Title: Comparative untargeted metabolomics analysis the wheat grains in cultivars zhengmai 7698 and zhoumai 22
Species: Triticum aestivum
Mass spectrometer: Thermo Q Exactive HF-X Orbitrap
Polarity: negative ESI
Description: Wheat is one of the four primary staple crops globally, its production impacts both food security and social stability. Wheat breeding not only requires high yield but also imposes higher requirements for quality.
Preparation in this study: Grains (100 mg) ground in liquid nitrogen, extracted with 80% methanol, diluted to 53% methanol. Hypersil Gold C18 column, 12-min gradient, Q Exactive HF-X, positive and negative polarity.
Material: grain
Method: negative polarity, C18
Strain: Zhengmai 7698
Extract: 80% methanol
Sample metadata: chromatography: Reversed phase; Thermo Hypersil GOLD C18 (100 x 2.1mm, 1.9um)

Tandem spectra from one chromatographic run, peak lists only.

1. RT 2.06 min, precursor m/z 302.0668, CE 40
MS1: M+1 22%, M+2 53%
#m/z	relative abundance
76.9381	50
242.0822	100
244.9827	53

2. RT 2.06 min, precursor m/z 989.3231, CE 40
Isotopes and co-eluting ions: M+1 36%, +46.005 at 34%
#m/z	relative abundance
116.0008	16
221.8137	16
300.9907	100
521.7213	20
700.9094	20

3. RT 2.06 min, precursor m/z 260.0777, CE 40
#m/z	relative abundance
70.0295	40
75.0752	35
112.0118	39
128.0355	100
130.0882	42
141.0679	54
172.8868	37
188.9593	39
216.8736	60
216.9100	60
221.8452	88
223.8419	63
242.0802	83
258.3052	36

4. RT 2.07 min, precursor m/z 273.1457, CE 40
#m/z	relative abundance
63.0043	26
74.0237	32
86.0247	30
87.0080	61
128.0354	53
129.0391	38
136.9856	48
143.0468	100
144.0499	52
163.8694	33
168.9471	43
186.9594	31
222.9614	31

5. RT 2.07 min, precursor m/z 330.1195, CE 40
#m/z	relative abundance
97.9328	20
112.0197	21
128.0355	31
150.0178	49
150.0566	68
167.0455	31
181.0607	47
213.2064	25
227.0288	70
238.0843	35
294.0724	24
300.9731	100
301.0161	50
312.1132	34
314.0620	25

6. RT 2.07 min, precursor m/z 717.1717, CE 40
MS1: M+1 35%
#m/z	relative abundance
88.9715	28
231.0918	32
300.9906	100
364.8138	30
702.1212	34

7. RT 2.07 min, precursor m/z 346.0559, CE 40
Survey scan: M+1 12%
#m/z	relative abundance
64.0033	5
78.9579	100
96.9684	29
120.0021	4
134.0481	19
138.9795	5
211.0024	10
301.0009	22
346.0580	72

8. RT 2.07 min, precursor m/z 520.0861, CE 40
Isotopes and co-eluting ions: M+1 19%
#m/z	relative abundance
55.9125	20
71.9246	19
82.0849	19
87.0085	19
89.8857	18
111.0003	18
111.0088	65
113.9050	21
191.0192	100
272.7999	23
300.9887	47
328.0617	42
461.8864	22

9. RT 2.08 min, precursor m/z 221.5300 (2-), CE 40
#m/z	relative abundance
51.9197	18
59.0130	36
62.3886	24
71.0134	20
85.0289	25
92.6330	17
92.9956	67
95.9268	20
101.0243	38
109.7140	18
113.0020	52
142.0256	20
154.8847	21
161.0465	32
174.9198	22
190.9997	22
192.9316	60
206.0242	33
216.2431	100
216.2698	72
299.6492	19
300.9823	38

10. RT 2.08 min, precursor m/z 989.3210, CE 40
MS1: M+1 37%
#m/z	relative abundance
93.5319	20
104.3236	18
254.4220	20
300.9832	100
710.6738	34

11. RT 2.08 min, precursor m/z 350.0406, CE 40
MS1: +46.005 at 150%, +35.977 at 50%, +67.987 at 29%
#m/z	relative abundance
128.0361	14
144.0463	35
181.9900	32
199.0167	22
233.0997	18
250.9022	16
300.9973	28
304.0559	34
350.0402	100

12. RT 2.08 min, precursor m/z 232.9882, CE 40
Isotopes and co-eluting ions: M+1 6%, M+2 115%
#m/z	relative abundance
96.9596	6
96.9693	7
145.0077	91
147.0674	5
160.8946	6
161.0041	8
164.9584	10
188.9463	7
188.9983	69
214.9165	11
217.1714	6
217.1966	41
232.9877	100

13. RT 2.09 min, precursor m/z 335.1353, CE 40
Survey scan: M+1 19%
#m/z	relative abundance
69.9445	13
157.8740	15
300.9663	54
301.0101	73
335.1348	100

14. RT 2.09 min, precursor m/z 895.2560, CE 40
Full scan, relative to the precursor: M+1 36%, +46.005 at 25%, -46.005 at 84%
#m/z	relative abundance
300.9504	83
301.0129	100
709.8781	55
736.4973	56
868.1113	62

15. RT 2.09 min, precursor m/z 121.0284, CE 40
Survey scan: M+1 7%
#m/z	relative abundance
62.7146	6
65.9107	7
68.2784	6
78.5653	6
84.3160	7
113.3435	7
121.0284	100

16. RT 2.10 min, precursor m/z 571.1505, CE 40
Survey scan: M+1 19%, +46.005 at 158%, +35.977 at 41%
#m/z	relative abundance
89.0237	19
105.9780	14
140.0046	14
235.0529	17
242.3078	14
261.2668	17
284.6852	15
300.9859	100
320.1061	17
503.1702	21
525.1499	21
532.7910	18

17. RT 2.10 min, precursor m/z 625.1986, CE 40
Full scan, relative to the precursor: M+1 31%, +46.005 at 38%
#m/z	relative abundance
68.9553	23
219.1981	72
219.2190	45
300.9817	100
424.2038	24

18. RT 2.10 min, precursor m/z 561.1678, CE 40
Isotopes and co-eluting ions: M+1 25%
#m/z	relative abundance
127.9876	10
209.9842	13
216.9337	100
247.0447	12
261.1970	12
300.9726	17
301.0080	18
479.7294	16

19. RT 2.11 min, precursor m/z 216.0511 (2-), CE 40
#m/z	relative abundance
82.0293	20
88.0398	10
98.0242	13
100.0404	12
126.0201	11
129.0183	9
148.0430	100
170.0465	10
198.0425	26
198.0791	31
216.0535	27
300.9741	11
301.0061	14

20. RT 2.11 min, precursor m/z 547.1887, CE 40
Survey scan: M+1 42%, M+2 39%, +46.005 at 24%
#m/z	relative abundance
63.0563	19
65.0777	20
101.0248	21
150.9488	21
151.0616	41
158.8732	23
300.9780	100
323.2556	22
354.9370	26
417.8303	24

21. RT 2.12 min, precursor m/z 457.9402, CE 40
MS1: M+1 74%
#m/z	relative abundance
82.3131	22
94.8331	23
110.1851	23
119.2490	23
217.4625	100
217.4890	60
300.9864	42
323.9598	30
438.8366	24

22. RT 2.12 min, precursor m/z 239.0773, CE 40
#m/z	relative abundance
78.9581	57
96.9595	33
102.9563	57
112.9551	29
166.9119	100
210.8976	38

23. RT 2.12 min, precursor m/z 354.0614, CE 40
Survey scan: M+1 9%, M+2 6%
#m/z	relative abundance
74.0238	7
80.9640	39
128.0352	13
143.0468	24
174.1054	5
179.0469	9
194.2085	6
216.2587	57
225.0217	16
254.0820	7
258.0824	7
258.7562	6
285.9444	7
300.9926	17
336.0565	17
354.0613	100

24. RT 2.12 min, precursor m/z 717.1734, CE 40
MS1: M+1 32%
#m/z	relative abundance
60.9715	12
70.9698	13
100.0865	11
126.1193	11
159.8502	11
213.0013	14
216.8825	100
300.9862	26
400.4365	14

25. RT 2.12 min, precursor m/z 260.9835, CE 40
#m/z	relative abundance
78.9588	20
88.9408	12
96.9692	24
119.0500	23
129.0143	50
135.0458	22
145.0087	20
162.8952	15
163.0416	38
170.9406	15
173.0031	79
181.0497	86
215.0026	13
216.9729	61
216.9980	100
260.9799	70

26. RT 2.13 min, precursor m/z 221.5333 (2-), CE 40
#m/z	relative abundance
59.0129	16
71.0131	9
76.0723	10
87.0080	15
92.9947	52
113.0021	26
150.9496	10
174.9194	13
191.2424	9
192.9312	31
202.9155	9
206.0239	14
215.8345	100
291.3463	9
300.9958	30
414.4945	9

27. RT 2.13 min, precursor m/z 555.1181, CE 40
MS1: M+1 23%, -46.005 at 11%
#m/z	relative abundance
87.0077	75
127.0010	15
213.0013	83
217.0968	100
300.9810	24
440.1858	17

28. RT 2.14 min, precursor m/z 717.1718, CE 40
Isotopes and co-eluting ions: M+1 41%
#m/z	relative abundance
64.0740	40
111.9346	47
199.2389	43
300.9994	100
316.3348	44
359.8584	45
383.8456	45

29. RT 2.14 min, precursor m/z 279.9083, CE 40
#m/z	relative abundance
62.3356	13
65.3934	15
103.9196	27
122.8929	100
123.1824	16
135.7624	16
137.8090	16
138.5407	17
216.4059	24
216.4404	28
216.4455	35
221.5334	19
221.5558	45
221.5781	26
262.1288	19
263.5689	21

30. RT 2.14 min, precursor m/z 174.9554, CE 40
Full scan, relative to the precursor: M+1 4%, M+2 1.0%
#m/z	relative abundance
102.9704	2
117.0181	2
118.9652	31
146.9603	100
146.9883	1
160.9765	2
174.9555	15

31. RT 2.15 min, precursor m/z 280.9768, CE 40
#m/z	relative abundance
86.9689	19
87.0076	100
99.0058	4
108.9906	4
126.9889	17
127.0015	46
148.9825	16
151.0005	15
154.9964	4
169.0117	11
170.9918	4
176.9041	13
176.9776	49
190.9935	12
192.9752	4
194.9905	20
209.0061	4
213.0013	59
215.8367	23
218.9911	7
220.9705	8
234.9833	21

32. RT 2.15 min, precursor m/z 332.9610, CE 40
#m/z	relative abundance
65.9748	9
78.9582	14
87.0075	100
96.9598	35
111.0089	27
152.9970	9
156.9599	18
191.0209	23
201.0078	9
213.0028	15
217.1305	52
217.1558	14
228.9403	60
270.9619	19
300.9733	14
301.0067	11

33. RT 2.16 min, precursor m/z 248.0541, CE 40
#m/z	relative abundance
96.9596	45
136.9445	18
180.0659	100
181.8969	21
217.2004	33
217.2425	27
248.0559	24

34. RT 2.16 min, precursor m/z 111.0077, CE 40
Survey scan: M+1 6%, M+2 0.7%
#m/z	relative abundance
52.3136	44
52.8331	47
54.8535	43
62.4658	100
67.6621	50
80.5937	43
81.5872	46
81.7102	41
111.0084	99

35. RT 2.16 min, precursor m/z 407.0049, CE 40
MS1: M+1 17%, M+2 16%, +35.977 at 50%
#m/z	relative abundance
63.0355	17
88.8679	16
91.1054	16
111.0089	59
123.9641	16
135.9877	18
145.0094	27
188.9991	38
191.0217	44
193.0262	40
198.9818	100
209.9901	16
232.9913	56
300.9761	33
301.0132	36
302.9992	59
337.8376	16

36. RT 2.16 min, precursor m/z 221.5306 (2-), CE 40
#m/z	relative abundance
59.0128	15
60.9723	11
62.4229	13
71.0130	19
77.2616	9
85.0290	14
92.9946	66
101.0243	18
103.9201	14
113.0022	40
145.1730	9
156.9922	13
161.0461	13
174.9187	23
192.9307	42
197.7816	9
202.9160	14
203.0559	10
214.1655	100
214.1915	48
300.9640	18
301.0012	35

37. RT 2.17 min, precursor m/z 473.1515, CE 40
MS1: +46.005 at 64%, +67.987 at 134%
#m/z	relative abundance
89.0240	100
101.9615	70
212.8765	80

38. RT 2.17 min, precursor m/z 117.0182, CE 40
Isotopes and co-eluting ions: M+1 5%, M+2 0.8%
#m/z	relative abundance
62.3470	100

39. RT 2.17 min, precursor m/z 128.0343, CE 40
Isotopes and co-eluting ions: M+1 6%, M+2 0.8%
#m/z	relative abundance
76.4096	88
115.1028	100

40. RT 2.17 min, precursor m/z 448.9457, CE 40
#m/z	relative abundance
81.9561	12
87.0084	42
94.0529	11
111.0089	44
127.0012	21
148.9839	26
188.1890	12
191.0220	31
208.9585	16
216.1003	12
230.9895	21
233.1924	11
234.9861	24
237.0008	22
240.9705	100
282.9840	14
300.9777	16
315.0108	18
344.9812	94
386.9938	15

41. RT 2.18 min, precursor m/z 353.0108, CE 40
#m/z	relative abundance
65.9484	12
84.0113	15
87.0084	26
102.0084	14
111.0087	25
162.0859	14
191.0216	20
214.7569	100
301.0040	46
353.0146	20

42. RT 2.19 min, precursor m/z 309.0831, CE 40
#m/z	relative abundance
59.0130	43
70.0042	21
77.0449	24
127.9516	24
146.0831	100
215.8394	49
215.8800	79
215.9195	22
279.0153	32
309.0830	50

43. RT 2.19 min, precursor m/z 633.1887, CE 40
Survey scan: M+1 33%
#m/z	relative abundance
50.0462	5
53.0642	6
83.9063	5
97.0939	5
116.0377	5
153.1580	6
163.9965	5
213.8863	100
300.9937	25
352.0121	6
473.4659	6

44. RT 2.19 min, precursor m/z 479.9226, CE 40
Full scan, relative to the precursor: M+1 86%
#m/z	relative abundance
50.4654	15
62.3771	21
62.8894	17
100.6352	17
160.4665	16
174.4271	17
217.2975	100
217.3234	44
278.9613	26
300.9854	47
372.6324	23

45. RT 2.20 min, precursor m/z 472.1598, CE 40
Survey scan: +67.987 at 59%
#m/z	relative abundance
121.9583	19
213.7883	20
213.8561	19
213.8956	23
213.9322	100
213.9758	34
214.0777	19
300.9919	39
366.6536	19

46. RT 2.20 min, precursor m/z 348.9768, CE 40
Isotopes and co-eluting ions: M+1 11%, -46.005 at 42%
#m/z	relative abundance
87.0084	89
118.8420	23
126.9892	33
133.8616	25
148.9826	36
176.9787	45
191.0196	29
203.2361	24
244.9093	36
280.9923	100
300.9976	73
302.9769	87

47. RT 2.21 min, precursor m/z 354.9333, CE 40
#m/z	relative abundance
158.9390	26
215.1029	29
215.1478	100
215.1803	22
234.9841	25
236.8957	24
250.9240	61
300.9850	35
354.9363	75

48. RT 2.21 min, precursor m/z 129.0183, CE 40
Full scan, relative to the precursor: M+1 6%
#m/z	relative abundance
62.3855	100
71.3678	98
83.6183	79
97.2238	83
116.5749	81

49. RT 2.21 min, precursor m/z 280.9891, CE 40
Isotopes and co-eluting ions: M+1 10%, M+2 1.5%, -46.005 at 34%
#m/z	relative abundance
86.9689	16
87.0076	100
108.9904	4
126.9893	19
127.0016	46
148.9824	15
151.0004	16
152.9812	4
169.0112	11
170.9917	3
176.9043	14
176.9775	51
190.9935	15
192.9746	4
194.9905	24
213.0014	59
218.9907	5
219.1854	3
219.2055	4
220.9709	7
234.9838	24
280.9896	43

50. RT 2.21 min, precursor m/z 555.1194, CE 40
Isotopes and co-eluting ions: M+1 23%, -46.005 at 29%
#m/z	relative abundance
87.0076	77
213.0017	100
300.9799	32
301.0125	19
415.3404	17

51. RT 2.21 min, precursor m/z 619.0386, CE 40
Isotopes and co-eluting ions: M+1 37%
#m/z	relative abundance
97.0891	48
300.9758	100
361.4082	54
400.8567	69
481.3364	61
481.4310	59

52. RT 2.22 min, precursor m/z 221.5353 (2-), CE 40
#m/z	relative abundance
59.0130	22
62.3809	23
75.0076	11
76.0172	11
76.9653	14
85.0289	19
86.7802	14
90.0811	12
92.9947	66
95.3487	11
101.0238	25
113.0023	50
125.2892	14
156.9927	16
174.9190	19
192.9308	37
216.9414	100
300.9807	19

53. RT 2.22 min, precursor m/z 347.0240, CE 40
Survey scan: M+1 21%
#m/z	relative abundance
64.8881	9
78.9581	17
87.0081	11
111.0089	36
169.9851	11
172.9775	13
191.0188	58
213.8764	100
213.9025	56
300.9928	45

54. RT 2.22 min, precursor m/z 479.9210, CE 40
#m/z	relative abundance
158.9622	26
278.9613	41
301.0037	100
311.0114	30
345.9433	41
385.4266	33

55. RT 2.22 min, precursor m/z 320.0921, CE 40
#m/z	relative abundance
144.0111	45
158.0549	48
194.0942	48
300.9915	100
320.0963	93

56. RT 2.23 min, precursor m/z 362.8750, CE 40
#m/z	relative abundance
196.1884	23
215.0038	26
215.0412	100
215.0785	42
295.1060	31
300.9844	48

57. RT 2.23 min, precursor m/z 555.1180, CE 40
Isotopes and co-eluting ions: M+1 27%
#m/z	relative abundance
87.0077	100
127.0008	20
158.8672	14
213.0014	79
243.1570	17
301.0015	59
304.0582	18
478.0972	21

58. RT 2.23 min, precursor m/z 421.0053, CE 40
#m/z	relative abundance
87.0079	17
111.0087	49
142.9654	100
155.9411	11
160.9781	32
184.9787	31
191.0193	75
191.0379	11
201.0098	17
202.9870	16
212.9724	21
230.9817	56
254.9850	23
272.9950	34
298.9755	12
300.9717	29
301.0121	24
316.9864	47
402.9832	18

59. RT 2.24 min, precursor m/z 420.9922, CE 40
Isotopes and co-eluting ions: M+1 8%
#m/z	relative abundance
51.0150	12
59.9141	13
59.9603	13
87.0080	18
111.0090	52
142.9653	100
160.9778	33
184.9778	28
191.0195	82
201.0115	17
212.9741	25
217.7862	90
230.9831	66
272.9939	27
300.9810	19
316.9868	49
402.9932	15

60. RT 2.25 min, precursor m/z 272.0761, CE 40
#m/z	relative abundance
128.0352	58
143.0463	67
168.9019	31
204.0900	100
226.0059	66
243.8656	48

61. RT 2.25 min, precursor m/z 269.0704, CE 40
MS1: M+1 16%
#m/z	relative abundance
89.0063	26
101.0061	9
131.0172	9
149.0163	7
149.0293	20
167.0378	57
200.9736	18
269.0705	100

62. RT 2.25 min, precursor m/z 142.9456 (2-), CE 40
#m/z	relative abundance
62.4676	100
64.3294	32
69.5639	36
78.2355	35
79.0688	35
81.7990	41
92.1614	34
102.6460	42
130.0258	34
130.1369	36
132.2342	38
135.4398	34
233.5189	39

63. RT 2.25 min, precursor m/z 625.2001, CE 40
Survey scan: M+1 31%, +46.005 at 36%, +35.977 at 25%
#m/z	relative abundance
61.7457	4
62.4539	8
62.4570	6
84.8518	4
101.2956	4
131.4701	5
134.3385	5
194.0182	5
213.3917	100
300.9765	22
